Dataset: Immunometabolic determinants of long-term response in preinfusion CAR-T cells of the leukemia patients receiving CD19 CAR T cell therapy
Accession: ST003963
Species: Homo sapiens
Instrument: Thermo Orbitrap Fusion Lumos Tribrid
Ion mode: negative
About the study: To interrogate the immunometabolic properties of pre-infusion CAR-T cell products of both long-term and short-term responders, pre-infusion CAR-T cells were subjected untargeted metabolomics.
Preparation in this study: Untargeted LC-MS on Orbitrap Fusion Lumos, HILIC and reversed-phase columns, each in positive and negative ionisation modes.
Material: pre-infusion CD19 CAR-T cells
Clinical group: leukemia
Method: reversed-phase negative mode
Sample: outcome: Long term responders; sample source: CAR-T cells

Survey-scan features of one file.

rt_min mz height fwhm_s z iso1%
5.86 162.9991 7.7e4 39 - -
5.86 153.0308 5.9e4 13 - -
5.86 219.8458 5.6e4 133 - -
5.86 297.1347 5.8e4 3 - -
5.88 209.0793 1.6e5 3 - -
5.88 125.0974 8.3e4 3 - -
5.88 201.6816 6.3e4 3 - -
5.90 189.1136 9.3e4 3 - -
5.91 201.6852 8.6e4 4 - -
5.94 145.9311 1.4e5 138 - -
5.95 225.8975 6.3e4 140 - -
5.98 202.0900 2.6e5 10 - -
5.98 229.1084 8.1e4 4 - -
5.99 228.9941 1.6e5 42 - -
6.00 202.0550 1.1e5 13 - -
6.02 221.0821 1.5e5 3 - -
6.03 201.6831 7.8e4 3 - -
6.04 223.0285 1.3e5 3 - -
6.04 165.0308 5.6e4 10 - -
6.05 174.9992 6.2e4 44 - -
6.06 171.1030 5.2e4 13 - -
6.07 227.0927 3.8e5 3 1 11
6.07 202.0898 2.7e5 5 - -
6.08 214.1450 1.9e5 3 1 13
6.09 202.0994 7.8e4 18 - -
6.09 243.1241 6.9e4 3 - -
6.09 202.4717 6.5e4 6 - -
6.09 201.6813 6.2e4 2 - -
6.10 202.0485 7.0e4 15 - -
6.10 245.1398 6.4e4 4 - -
6.12 182.0097 5.8e4 11 - -
6.14 201.6852 8.1e4 12 - -
6.15 202.0579 2.0e5 7 - -
6.15 202.0412 5.7e4 5 - -
6.18 145.0873 1.3e5 5 - -
6.27 137.0247 1.0e5 9 1 12
6.27 315.1453 6.3e4 6 - -
6.29 223.0285 1.4e5 3 - -
6.29 160.8424 8.9e4 174 - -
6.29 196.0259 7.7e4 4 - -
6.31 202.0545 1.2e5 4 - -
6.32 202.4747 9.2e4 12 - -
6.32 202.0485 6.6e4 4 - -
6.33 206.9880 1.2e5 12 - -
6.33 223.0954 7.8e4 3 - -
6.33 180.9737 6.0e4 120 - -
6.33 191.0139 5.4e4 45 - -
6.35 259.0014 2.9e5 47 - -
6.35 180.9898 2.6e5 24 - -
6.35 170.9878 2.2e5 60 - -
6.35 196.9856 7.1e4 31 - -
6.36 174.9564 3.8e5 173 1 4
6.36 514.2849 9.1e4 4 1 33
6.36 185.0822 8.1e4 7 - -
6.38 201.6858 9.0e4 10 - -
6.38 202.0580 2.2e5 4 - -
6.38 210.9999 2.0e5 25 - -
6.38 244.9857 1.5e5 26 - -
6.39 193.0100 5.7e4 36 - -
6.40 158.9789 7.7e4 170 - -
6.40 808.3126 6.1e4 3 - -
6.42 202.0995 1.7e5 6 - -
6.42 202.0550 1.6e5 6 - -
6.42 202.0440 1.0e5 3 - -
6.42 168.0305 6.9e4 7 - -
6.42 202.1089 5.5e4 3 - -
6.43 159.1030 6.0e4 5 - -
6.45 202.0503 1.0e5 15 - -
6.46 201.6827 1.2e5 6 - -
6.48 299.0268 9.1e4 3 - -
6.48 259.1554 6.7e4 3 - -
6.48 394.8911 5.3e4 98 - -
6.49 228.1607 3.5e5 3 1 11
6.49 257.1397 6.1e4 3 - -
6.52 202.4761 8.6e4 6 - -
6.55 192.9900 2.9e5 41 - -
6.57 129.9760 6.7e4 131 - -
6.58 273.0171 2.1e5 91 1 9
6.59 207.0660 5.2e4 4 - -
6.60 202.4731 1.2e5 5 - -
6.60 223.0200 7.7e4 81 - -
6.60 201.0002 6.9e4 35 - -
6.63 202.0539 1.5e5 11 - -
6.66 164.9972 1.2e5 54 - -
6.66 207.0051 7.5e4 38 - -
6.67 248.9607 7.5e4 119 - -
6.68 146.9662 2.6e5 138 - -
6.68 242.9436 5.9e4 107 - -
6.69 162.8395 8.4e4 168 - -
6.69 202.0412 7.3e4 6 - -
6.69 316.9483 6.5e4 101 - -
6.71 142.9928 6.8e4 82 - -
6.72 231.0065 1.6e5 14 - -
6.72 173.1187 8.9e4 3 - -
6.73 237.1109 8.1e4 3 - -
6.73 202.0413 6.7e4 6 - -
6.73 202.1120 5.7e4 21 - -
6.76 152.0356 2.7e5 6 1 9
6.76 236.0965 9.2e4 3 - -
6.76 211.0977 7.4e4 7 - -
6.77 167.1080 7.1e4 4 - -
6.78 208.9840 1.8e5 16 - -
6.78 183.0050 7.3e4 7 - -
6.79 159.1030 9.4e4 4 - -
6.80 201.6861 1.2e5 3 - -
6.82 294.0656 7.4e4 3 - -
6.82 216.9931 7.1e4 11 - -
6.83 176.9982 2.2e5 16 - -
6.85 213.0152 1.5e5 5 - -
6.85 357.0618 5.4e4 2 - -
6.85 273.1711 5.3e4 3 - -
6.86 202.4757 1.3e5 23 - -
6.87 152.9972 2.5e5 11 - -
6.89 201.9989 5.9e4 7 - -
6.90 202.0545 2.6e5 3 - -
6.90 247.0200 5.7e4 74 - -
6.90 808.2845 5.1e4 6 - -
6.91 250.9952 1.6e5 96 - -
6.92 202.0581 2.4e5 19 - -
6.92 224.9793 6.8e4 7 - -
6.93 224.9965 2.1e5 38 - -
6.93 305.0233 1.8e5 88 - -
6.93 116.9960 1.3e5 73 - -
6.93 202.0348 8.7e4 8 - -
6.93 132.9910 8.4e4 29 - -
6.93 237.0159 7.3e4 80 - -
6.93 202.1193 5.4e4 18 - -
6.93 210.9826 5.3e4 65 - -
6.95 514.2846 1.2e5 3 1 35
6.97 245.0036 1.8e5 65 - -
6.98 205.0087 1.6e5 42 - -
6.98 225.0157 5.8e4 12 - -
6.99 204.9886 2.4e5 35 - -
6.99 201.6814 9.8e4 6 - -
6.99 173.1187 8.6e4 6 - -
7.00 241.0105 1.9e5 60 - -
7.00 180.9925 5.7e4 12 - -
7.01 202.1121 7.5e4 6 - -
7.01 195.0077 5.8e4 23 - -
7.03 209.0033 1.9e5 43 - -
7.03 145.0085 9.5e4 6 - -
7.03 431.2293 8.7e4 4 - -
7.04 276.9921 3.0e5 40 - -
7.04 201.6841 1.8e5 12 - -
7.04 190.9941 1.2e5 101 - -
7.04 808.2856 6.2e4 5 - -
7.06 202.0577 3.5e5 11 - -
7.09 223.0002 3.5e5 25 1 8
7.09 185.0034 1.1e5 31 - -
7.10 321.0174 2.1e5 83 - -
7.10 174.9992 1.7e5 5 - -
7.10 251.1269 6.8e4 3 - -
7.10 168.9900 6.7e4 5 - -
7.11 202.4735 1.6e5 7 - -
7.11 179.0716 8.5e4 4 - -
7.13 224.9791 5.1e4 5 - -
7.15 287.0328 8.2e4 89 - -
7.15 202.0004 7.5e4 7 - -
7.17 154.9929 1.2e5 46 - -
7.18 207.0055 6.1e4 11 - -
7.18 274.9765 5.6e4 5 - -
7.19 197.0217 1.7e5 3 - -
7.19 198.9840 9.9e4 15 - -
7.20 220.9846 3.5e5 10 - -
7.20 238.9951 3.2e5 12 - -
7.20 265.0106 1.5e5 62 - -
7.20 233.0046 1.0e5 90 - -
7.20 255.0264 1.0e5 37 - -
7.20 234.9838 8.0e4 23 - -
7.20 260.9976 2.4e5 18 - -
7.20 333.0181 1.9e5 68 - -
7.20 186.9993 1.9e5 16 - -
7.20 808.3120 1.1e5 45 - -
7.21 287.2232 9.2e4 10 - -
7.22 166.0513 3.1e5 4 - -
7.22 179.0127 5.6e4 43 - -
7.23 268.9858 3.0e5 14 - -
7.23 194.9890 1.6e5 12 - -
7.23 271.0011 1.6e5 87 - -
7.23 130.9928 1.4e5 7 - -
7.23 180.9926 5.4e4 5 - -
7.24 255.0065 2.0e5 52 - -
7.24 241.0470 6.0e4 3 - -
7.26 201.9987 7.8e4 10 - -
7.27 213.1501 5.8e4 3 - -
7.28 197.0043 2.2e5 33 - -
7.28 202.9918 1.2e5 60 - -
7.28 221.0822 1.0e5 5 - -
7.28 169.0087 7.6e4 19 - -
7.29 212.9978 1.3e5 48 - -
7.29 253.0105 9.3e4 113 - -
7.31 173.1187 1.8e5 4 - -
7.31 319.0391 1.1e5 48 - -
7.31 202.1212 6.9e4 10 - -
7.32 339.2005 9.6e4 40 - -
7.32 207.0056 8.2e4 11 - -
7.33 216.9899 1.7e5 35 - -
7.33 144.9921 1.5e5 13 - -
7.33 146.9878 1.2e5 21 - -
7.33 315.0275 8.3e4 85 - -
